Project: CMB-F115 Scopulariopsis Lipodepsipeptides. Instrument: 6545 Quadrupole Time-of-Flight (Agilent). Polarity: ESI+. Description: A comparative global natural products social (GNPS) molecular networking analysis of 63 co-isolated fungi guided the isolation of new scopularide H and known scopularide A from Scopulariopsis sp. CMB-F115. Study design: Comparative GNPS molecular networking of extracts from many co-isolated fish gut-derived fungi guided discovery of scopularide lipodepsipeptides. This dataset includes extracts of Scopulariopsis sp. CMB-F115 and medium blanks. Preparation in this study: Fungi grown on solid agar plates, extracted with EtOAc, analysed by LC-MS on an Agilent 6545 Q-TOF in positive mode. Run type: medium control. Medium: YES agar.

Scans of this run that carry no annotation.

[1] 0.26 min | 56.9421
mz_array = [57.0560, 56.9647, 56.9428, 55.9351];
intensity_array = [2, 2, 79, 100];

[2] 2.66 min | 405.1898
mz_array = [405.1892, 391.3314, 387.1906, 387.1717, 351.1612, 341.1700, 325.1703, 325.1421, 305.1437, 283.1350, 281.1073, 269.1262, 263.1101, 237.0833, 235.1018, 229.0910, 227.0792, 213.0482, 203.1007, 183.1213, 179.0313, 161.0562, 147.0809, 147.0433, 122.0662, 121.0633, 93.0675, 83.0497];
intensity_array = [100, 5, 9, 8, 5, 5, 2, 4, 8, 5, 5, 2, 9, 8, 6, 2, 3, 3, 3, 6, 3, 7, 4, 7, 4, 45, 3, 6];

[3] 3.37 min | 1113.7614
mz_array = [1113.7625, 919.7170, 623.9313, 606.3244, 217.0597];
intensity_array = [100, 1, 1, 1, 1];

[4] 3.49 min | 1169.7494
mz_array = [1169.7437, 1167.4664, 1162.9849, 1162.0889, 948.7074, 948.6541, 814.6932, 787.3902, 725.5994, 309.0291, 160.0291];
intensity_array = [100, 4, 3, 3, 2, 3, 4, 3, 4, 9, 1];
